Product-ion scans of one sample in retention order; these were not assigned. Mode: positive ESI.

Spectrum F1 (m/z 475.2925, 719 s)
MAJOR, 30-100%: m/z 277.156
MODERATE, 5-30%: m/z 136.075, 189.088, 190.091, 199.143, 249.164, 273.145
MINOR, 0-5%: m/z 86.061, 86.100, 143.082, 171.112, 284.156, 398.221, 425.163

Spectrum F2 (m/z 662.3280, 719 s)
MAJOR, 30-100%: m/z 155.080, 171.076, 187.108, 188.105, 242.112, 244.131, 254.146, 323.200, 339.204, 396.208, 592.290, 594.331, 609.306, 649.316

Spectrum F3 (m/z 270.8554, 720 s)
MAJOR, 30-100%: m/z 123.117, 193.139, 202.109
MODERATE, 5-30%: m/z 81.069, 102.092, 124.122, 143.095, 145.050, 184.134, 203.109, 228.126, 234.177, 245.149, 250.848

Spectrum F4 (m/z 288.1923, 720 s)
MAJOR, 30-100%: m/z 123.119, 200.150, 202.109, 243.148
MODERATE, 5-30%: m/z 143.095, 145.049, 193.142, 199.148, 203.112, 227.135, 245.151, 284.190, 285.190, 288.191

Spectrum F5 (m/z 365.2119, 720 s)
MAJOR, 30-100%: m/z 265.160, 277.155
MODERATE, 5-30%: m/z 123.116, 136.084, 143.096, 184.132, 202.107, 243.150, 245.143, 249.155, 284.191, 284.688, 319.100, 347.088

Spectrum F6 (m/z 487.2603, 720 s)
MAJOR, 30-100%: m/z 159.082, 175.120, 215.139, 229.161, 289.037, 357.175, 366.215, 385.184, 408.144, 451.185, 451.212, 451.242, 469.218, 469.261

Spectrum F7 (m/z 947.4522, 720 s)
MAJOR, 30-100%: m/z 472.243, 537.277, 555.285, 741.353, 743.349, 759.367, 947.464
MODERATE, 5-30%: m/z 189.087, 272.123, 284.161, 476.216, 488.250, 725.351, 731.382

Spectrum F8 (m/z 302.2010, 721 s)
MAJOR, 30-100%: m/z 284.111, 302.198
MODERATE, 5-30%: m/z 143.121, 171.116, 202.106, 285.125
MINOR, 0-5%: m/z 102.092, 132.103, 159.087, 170.067, 189.123, 189.130, 202.118, 246.132

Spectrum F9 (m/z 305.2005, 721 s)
MAJOR, 30-100%: m/z 102.091, 123.116, 193.140, 202.107, 223.824, 265.160, 305.202
MODERATE, 5-30%: m/z 143.095, 145.043, 189.131, 245.154, 287.161, 302.196, 303.196

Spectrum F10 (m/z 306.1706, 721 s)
MAJOR, 30-100%: m/z 306.174
MODERATE, 5-30%: m/z 157.109, 165.109, 202.105, 218.027, 219.169, 288.104
MINOR, 0-5%: m/z 98.063, 123.116, 214.151, 243.145, 265.166, 288.111, 288.182

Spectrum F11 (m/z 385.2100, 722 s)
MAJOR, 30-100%: m/z 116.068, 157.097, 202.110, 215.132, 229.155, 270.182, 281.059, 340.255
MODERATE, 5-30%: m/z 86.099, 133.086, 281.046, 302.196, 324.228, 385.214

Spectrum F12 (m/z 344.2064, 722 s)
MAJOR, 30-100%: m/z 344.209
MODERATE, 5-30%: m/z 130.087, 216.121
MINOR, 0-5%: m/z 73.031, 123.117, 143.100, 156.107, 159.066, 176.092, 199.185, 212.164

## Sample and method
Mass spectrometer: TripleTOF 5600
Treatment: 1 M NaCl (optimal)
Run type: medium control
Material: culture medium
Method: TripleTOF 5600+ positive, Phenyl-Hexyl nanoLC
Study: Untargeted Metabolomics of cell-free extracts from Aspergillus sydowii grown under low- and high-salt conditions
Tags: untargeted metabolomics, exometabolome, aspergillus
